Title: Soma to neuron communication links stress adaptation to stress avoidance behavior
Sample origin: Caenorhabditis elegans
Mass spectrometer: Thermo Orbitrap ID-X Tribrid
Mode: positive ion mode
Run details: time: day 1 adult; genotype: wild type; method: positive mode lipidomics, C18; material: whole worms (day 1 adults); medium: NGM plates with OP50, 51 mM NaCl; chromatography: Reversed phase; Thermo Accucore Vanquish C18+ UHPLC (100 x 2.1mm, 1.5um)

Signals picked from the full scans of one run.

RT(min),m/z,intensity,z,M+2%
8.00,1217.3175,3.7e5,2,-
8.00,905.6730,2.7e5,-,-
8.00,891.6565,2.6e5,1,-
8.02,804.5040,1.6e6,1,13
8.02,804.6170,7.3e5,-,-
8.02,1198.3111,2.5e5,2,-
8.07,766.4912,1.0e6,1,-
8.07,766.5020,6.1e5,1,-
8.07,766.4785,4.5e5,1,-
8.07,354.3730,3.9e5,-,-
8.07,766.4658,2.0e5,-,-
8.10,1482.0523,3.7e5,1,-
8.10,853.6440,2.4e5,1,-
8.10,796.5353,2.4e5,2,-
8.10,1179.3019,1.7e5,2,-
8.12,824.5909,1.7e6,1,15
8.12,808.0305,1.5e5,-,-
8.15,736.4918,9.6e5,1,-
8.15,839.5549,5.5e5,1,-
8.15,255.1227,1.5e5,-,-
8.17,776.5197,1.1e6,1,-
8.17,786.5068,1.0e6,1,-
8.17,812.5907,5.7e5,1,15
8.17,705.5543,5.2e5,1,-
8.17,392.2644,1.8e5,-,-
8.17,374.2536,1.7e5,-,-
8.20,686.4756,4.7e5,1,-
8.20,360.2381,2.3e5,-,-
8.20,714.5063,1.5e5,-,-
8.22,391.2843,2.1e6,-,-
8.22,393.4090,5.0e5,1,-
8.22,411.4196,2.1e5,-,-
8.22,436.2541,2.1e5,-,-
8.22,448.2905,1.9e5,-,-
8.22,390.2122,1.6e5,-,-
8.22,341.1958,1.5e5,-,-
8.25,435.3807,1.1e6,1,-
8.25,395.3883,8.7e5,1,-
8.25,678.5068,5.2e5,1,-
8.25,796.5118,5.1e5,1,-
8.25,336.2017,2.8e5,-,-
8.25,335.3672,2.7e5,-,-
8.25,879.6589,2.6e5,1,-
8.25,439.4145,2.4e5,-,-
8.25,309.3264,2.0e5,-,-
8.25,456.4410,1.6e5,-,-
8.28,850.6063,1.1e6,1,17
8.28,838.6065,9.2e5,1,13
8.28,823.6040,5.2e5,1,-
8.28,888.5594,4.5e5,1,-
8.28,436.3421,4.2e5,1,-
8.28,430.4253,2.7e5,-,-
8.28,404.2278,1.7e5,-,-
8.28,793.6051,1.6e5,-,-
8.30,764.5202,1.1e6,1,-
8.30,724.4911,5.4e5,1,-
8.30,763.5104,4.4e5,-,-
8.30,800.5918,3.8e5,1,30
8.30,730.5384,3.8e5,1,-
8.30,406.2436,3.1e5,-,-
8.30,274.1649,2.4e5,-,-
8.30,712.4914,2.2e5,1,-
8.33,812.5198,4.8e5,1,-
8.33,718.6190,3.9e5,1,-
8.33,346.2224,3.4e5,-,-
8.33,334.2225,2.1e5,-,-
8.35,848.5908,3.0e5,1,-
8.35,816.5543,3.0e5,-,-
8.35,358.2223,1.8e5,-,-
8.35,835.5897,1.6e5,-,-
8.38,774.5044,2.0e5,1,-
8.40,830.6103,7.0e5,-,-
8.40,480.4775,2.8e5,-,-
8.43,888.6222,2.0e6,1,20
8.43,868.5256,2.1e5,1,-
8.43,727.5098,1.6e5,-,-
8.43,1256.3409,1.6e5,1,-
8.45,686.4753,8.5e5,1,-
8.45,831.5313,4.5e5,-,-
8.45,830.6357,4.1e5,-,-
8.45,1256.8426,3.9e5,1,-
8.45,814.5958,3.7e5,1,-
8.45,917.6732,2.3e5,1,-
8.45,830.4870,1.6e5,-,-
8.48,411.4196,7.8e5,1,-
8.48,831.6127,5.1e5,1,-
8.48,841.5589,3.2e5,2,-
8.48,947.6855,2.0e5,-,-
8.50,830.5165,8.1e5,1,15
8.58,1398.0195,9.7e5,1,34
8.58,723.5883,4.8e5,1,-
8.58,788.5220,3.2e5,-,-
8.58,784.4891,2.0e5,1,-
8.60,1360.0045,5.3e5,1,32
8.60,1348.0038,4.1e5,1,34
8.60,1309.9884,3.3e5,1,-
8.63,914.5753,6.7e5,1,-
8.63,800.5914,5.5e5,1,23
8.63,856.5849,4.0e5,1,-
8.63,674.4756,3.6e5,1,-
8.63,1484.0689,3.4e5,1,40
8.63,1466.0235,2.2e5,1,-
8.63,692.5225,2.0e5,1,-
8.63,408.2593,1.8e5,-,-
8.66,776.5202,4.1e5,1,-
8.66,728.5226,3.2e5,1,-
8.66,686.4760,3.1e5,-,-
8.66,390.2488,2.8e5,1,-
8.66,812.5918,2.7e5,1,-
8.66,436.3423,2.6e5,1,-
8.66,886.5137,2.3e5,1,-
8.66,350.2174,2.0e5,-,-
8.66,448.2905,1.9e5,-,-
8.66,432.2956,1.7e5,-,-
8.66,434.2749,1.6e5,-,-
8.66,374.2537,1.6e5,-,-
8.68,838.6067,8.8e5,1,19
8.68,858.4823,3.9e5,1,-
8.68,721.5855,3.0e5,1,-
8.71,803.5392,7.7e5,-,-
8.71,740.5227,2.3e5,1,-
8.71,788.5914,2.2e5,1,-
8.71,1492.0382,1.5e5,1,35
8.73,712.4914,1.8e6,1,11
8.73,864.6218,8.0e5,1,17
8.73,827.5553,4.5e5,-,-
8.76,828.5517,1.7e6,1,-
8.78,792.5921,6.8e5,-,-
8.78,893.6725,3.4e5,-,-
8.78,1206.3256,2.1e5,2,-
8.81,811.0557,2.4e5,-,-
8.81,792.6431,1.7e5,-,-
8.83,792.6024,1.5e6,1,-
8.83,792.6155,6.7e5,1,-
8.83,792.4778,3.6e5,-,-
8.83,806.5293,3.1e5,-,-
8.83,880.6623,2.8e5,-,-
8.83,1199.3167,2.2e5,2,-
8.86,793.5956,5.6e5,-,-
8.86,804.0461,3.6e5,1,-
8.86,879.6594,3.0e5,-,-
8.86,894.6782,1.6e5,-,-
8.88,792.4905,6.0e5,1,-
8.88,1482.1090,2.3e5,-,-
8.91,850.6065,1.7e6,1,-
8.91,832.5759,1.5e6,1,-
8.93,1498.0845,4.7e5,1,-
8.93,852.5517,4.3e5,1,-
8.93,1484.0680,2.8e5,1,-
8.93,888.6225,2.6e5,-,-
8.96,752.5202,1.5e6,1,-
8.96,724.4913,1.0e6,1,11
8.96,788.5913,6.6e5,1,-
8.96,728.5225,4.9e5,1,-
8.96,1460.0692,4.6e5,1,60
8.96,876.6224,3.9e5,1,-
8.96,714.5046,1.9e5,-,-
8.98,840.5511,5.4e5,1,15
8.98,302.1963,2.1e5,-,-
8.98,413.2663,1.5e5,1,-
9.01,805.5570,4.4e5,-,-
9.01,404.2643,2.7e5,-,-
9.01,408.2593,2.2e5,-,-
9.01,360.2382,1.7e5,-,-
9.01,388.2695,1.6e5,-,-
9.01,344.2069,1.6e5,-,-
9.03,827.5567,2.5e5,-,-
9.03,420.2593,2.4e5,-,-
9.03,721.5855,1.8e5,1,-
9.06,257.1384,1.5e5,-,-
9.09,662.4758,1.2e6,1,-
9.09,838.6068,7.5e5,1,15
9.09,856.5850,6.0e5,1,17
9.09,816.5518,5.0e5,-,-
9.09,852.6186,2.5e5,1,-
9.09,597.5203,2.1e5,-,-
9.09,802.5956,1.7e5,1,-
9.11,790.5355,1.7e6,1,-
9.11,802.5358,1.2e6,-,-
9.11,826.6070,1.0e6,1,16
9.11,1468.0384,1.9e5,1,-
9.14,750.5070,1.7e6,1,-
9.16,740.5221,6.9e5,1,-
9.16,1486.0849,3.5e5,1,47
9.16,756.5179,1.7e5,-,-
9.19,700.4914,1.9e6,1,9
9.19,814.6068,9.4e5,1,16
9.19,723.5885,5.7e5,1,-
9.19,1474.0850,4.0e5,1,43
9.19,408.2229,1.6e5,-,-
9.21,586.5408,6.5e5,1,-
9.21,836.5924,4.9e5,1,-
9.21,346.2225,4.1e5,1,-
9.21,436.3423,4.0e5,1,-
9.21,800.5202,3.9e5,1,-
9.21,776.5916,3.0e5,1,20
9.21,390.2488,2.8e5,1,-
9.21,664.4942,2.7e5,1,-
9.21,350.2174,2.4e5,-,-
9.21,418.2437,2.2e5,-,-
9.21,439.4511,2.1e5,-,-
9.21,334.2225,2.0e5,-,-
9.21,290.1963,1.7e5,-,-
9.21,421.4405,1.6e5,-,-
9.21,1496.0677,1.6e5,-,-
9.21,464.2855,1.5e5,-,-
9.24,712.4915,1.4e6,1,11
9.24,754.5384,1.1e6,1,-
9.24,406.2436,3.0e5,-,-
9.24,823.5957,2.8e5,-,-
9.24,364.2331,2.7e5,-,-
9.24,380.2280,2.5e5,-,-
9.24,332.2069,2.5e5,-,-
9.24,448.2906,2.3e5,-,-
9.24,614.5722,2.0e5,1,-
9.24,719.5705,1.8e5,1,-
9.24,392.2645,1.8e5,-,-
9.24,478.3012,1.5e5,-,-
9.24,432.2957,1.5e5,-,-
9.26,885.5481,3.6e5,1,-
9.26,625.5192,2.5e5,1,-
9.26,907.5311,2.1e5,-,-
9.26,306.1912,2.0e5,-,-
9.26,930.6066,2.0e5,1,-
9.26,928.5905,1.6e5,1,-
9.26,374.2538,1.5e5,-,-
9.29,368.3888,1.9e5,-,-
9.31,864.6219,1.6e6,1,18
9.31,738.5072,1.5e6,1,-
9.31,405.4456,1.3e6,1,-
9.31,588.5563,9.5e5,1,11
9.31,890.6382,8.2e5,1,23
9.31,688.4913,5.6e5,-,-
9.31,716.5229,3.4e5,1,-
9.31,616.5879,3.0e5,1,-
9.31,423.4562,2.9e5,-,-
9.31,593.5118,2.1e5,-,-
9.31,788.5909,1.5e5,-,-
9.34,854.5667,1.3e6,1,17
9.34,571.5297,9.0e5,1,-
9.34,1274.0035,3.2e5,1,-
9.36,554.4417,4.4e5,1,-
9.36,652.4936,3.1e5,1,-
9.36,844.5846,2.0e5,1,-
9.39,802.5361,1.1e6,1,-
9.39,764.5228,9.9e5,1,-
9.39,407.4248,9.1e5,1,-
9.39,442.4619,4.2e5,-,-
9.39,585.5089,3.0e5,-,-
9.39,389.4142,1.6e5,-,-
9.41,806.6089,9.4e5,-,-
9.47,806.5047,1.0e6,1,-
9.47,726.5063,6.6e5,-,-
9.47,844.5255,2.3e5,1,-
9.49,806.6192,2.1e6,1,11
9.49,806.6478,6.1e5,1,-
9.49,805.9581,2.5e5,2,-
9.49,807.4515,1.9e5,-,-
9.49,807.7084,1.6e5,-,-
9.52,807.5231,1.8e6,1,-
9.52,807.6121,9.4e5,-,-
9.52,818.0608,5.3e5,-,-
9.52,893.6730,3.9e5,1,-
9.52,907.6870,3.1e5,1,-
9.52,805.9485,3.0e5,-,-
9.52,427.4145,1.5e5,-,-
9.54,1220.3417,2.9e5,2,-
9.57,1494.0539,6.5e5,1,57
9.57,806.6606,4.0e5,-,-
9.57,866.6311,2.6e5,-,-
9.57,923.6838,2.4e5,1,-
9.59,650.4759,7.3e5,1,-
9.59,1456.0391,2.9e5,1,-
9.59,806.0610,2.5e5,-,-
9.64,783.5250,2.4e5,-,-
9.67,782.6167,4.3e5,1,-
9.67,782.6306,1.9e5,-,-
9.67,811.5594,1.6e5,-,-
9.67,585.5089,1.6e5,-,-
9.70,1450.0841,4.2e5,1,41
9.70,794.5314,2.8e5,-,-
9.70,1482.0545,2.1e5,1,-
9.70,781.0544,1.6e5,-,-
9.72,816.5511,1.6e6,1,-
9.72,759.5871,1.1e6,1,13
9.72,852.6221,7.8e5,1,17
9.72,802.6064,6.5e5,1,15
9.72,368.3886,3.4e5,-,-
9.72,570.5471,2.4e5,-,-
9.72,728.5182,2.1e5,-,-
9.72,742.5608,2.1e5,1,-
9.72,1486.1034,1.8e5,1,-
9.77,819.5736,2.9e5,-,-
9.77,1462.0856,1.9e5,1,42
9.80,804.5511,2.1e6,1,-
9.80,782.6068,4.8e5,-,-
9.80,776.5912,2.1e5,-,-
9.80,783.6202,1.7e5,-,-
9.82,714.5071,1.7e6,1,11
9.82,754.5382,1.3e6,1,-
9.82,740.5198,3.9e5,1,-
9.82,1458.0530,1.6e5,1,60
9.82,360.2018,1.5e5,-,-
9.85,766.5370,1.7e6,1,-
9.85,676.4913,1.7e6,1,9
9.85,330.2276,1.6e5,-,-
9.87,890.6380,1.1e6,1,19
9.87,832.6373,2.4e5,1,-
9.87,332.2068,1.9e5,-,-
9.87,404.2643,1.8e5,-,-
9.87,553.8951,1.7e5,2,-
9.90,854.5666,1.8e6,1,17
9.90,814.5357,1.0e6,1,-
9.90,850.6066,8.1e5,1,-
9.90,837.6118,3.2e5,1,-
9.90,879.6592,2.2e5,1,-
9.90,602.5356,2.2e5,1,-
9.92,698.4989,4.4e5,1,-
9.92,828.6220,2.9e5,1,-
9.92,726.5299,1.8e5,1,-
9.95,742.5385,3.6e5,1,-
9.97,790.5379,5.1e5,1,-
9.97,350.2173,2.3e5,-,-
9.97,790.6069,2.1e5,1,-
9.97,360.2382,1.9e5,-,-
9.97,413.2660,1.7e5,-,-
9.97,408.2592,1.6e5,-,-
10.00,688.4911,5.2e5,1,14
10.00,752.5221,3.9e5,1,-
10.00,858.6005,3.3e5,1,-
10.00,376.2330,2.7e5,-,-
10.00,420.2593,2.6e5,-,-
10.00,390.2487,2.5e5,1,-
10.00,1476.0984,1.7e5,1,-
10.00,448.2905,1.7e5,-,-
10.00,300.1806,1.5e5,-,-
10.02,814.6072,3.2e5,1,-
10.02,759.5631,2.7e5,-,-
10.02,1470.0540,2.1e5,1,46
10.02,334.2225,1.7e5,-,-
10.05,703.5750,1.2e6,1,11
10.05,802.6065,7.4e5,1,15
10.05,778.5369,5.0e5,1,-
10.05,760.4885,3.5e5,1,-
10.05,1494.0537,3.0e5,1,-
10.05,744.5981,2.5e5,-,-
10.08,1482.0539,9.8e5,1,42
10.08,1476.0070,9.5e5,1,43
10.08,1488.1007,8.1e5,1,48
10.08,706.5387,5.9e5,1,-
10.08,1464.0063,1.8e5,1,34
10.10,840.6220,1.3e6,1,16
10.10,730.5383,1.1e6,1,-
10.10,781.5576,4.2e5,-,-
10.10,841.5698,3.7e5,1,-
10.13,783.5248,1.9e5,-,-
10.15,786.5039,4.4e5,1,-
10.15,427.2513,2.6e5,-,-
10.15,604.3698,2.6e5,1,-
10.15,587.3436,1.6e5,1,-
10.18,758.5697,1.7e6,1,13
10.18,735.6011,5.3e5,1,-
10.18,764.5606,2.0e5,-,-
10.18,439.4146,1.9e5,-,-
10.18,1479.0289,1.5e5,-,-
10.20,794.6073,7.9e5,-,-
10.20,911.6842,1.6e5,1,-
10.23,881.6738,1.9e5,1,-
10.25,816.5510,2.0e6,1,-
10.25,852.6221,1.5e6,1,-
10.25,795.5337,2.4e5,-,-
10.25,704.5250,1.7e5,1,-
10.28,683.4642,1.7e5,1,-
10.30,792.5519,1.1e6,-,-
10.30,828.6220,5.9e5,1,17
10.30,818.5702,3.9e5,-,-
10.30,770.6156,2.2e5,-,-
10.30,742.5302,1.9e5,-,-
10.33,752.5224,1.9e6,1,-
10.33,1496.0682,2.2e5,1,-
10.33,469.4979,1.5e5,-,-
10.35,714.5070,1.1e6,1,10
10.35,1473.0726,3.5e5,-,-
10.38,664.4915,1.0e6,1,-
10.40,726.5072,6.0e5,1,-
10.40,858.5997,5.4e5,1,14
10.40,733.5853,5.3e5,1,-
10.40,925.6995,1.8e5,1,-
10.43,819.5740,4.3e5,2,-
10.43,895.6901,3.4e5,1,-
10.43,846.5398,2.3e5,1,-
10.43,909.7063,1.8e5,1,-
10.43,1223.3634,1.6e5,2,-
10.45,740.5227,2.1e6,1,-
10.45,808.5207,2.9e5,1,65
10.45,851.6340,2.3e5,-,-
10.48,706.5383,1.1e6,1,-
10.48,730.5381,5.2e5,1,-
10.48,1484.0693,4.8e5,1,47
10.48,746.6511,4.2e5,1,-
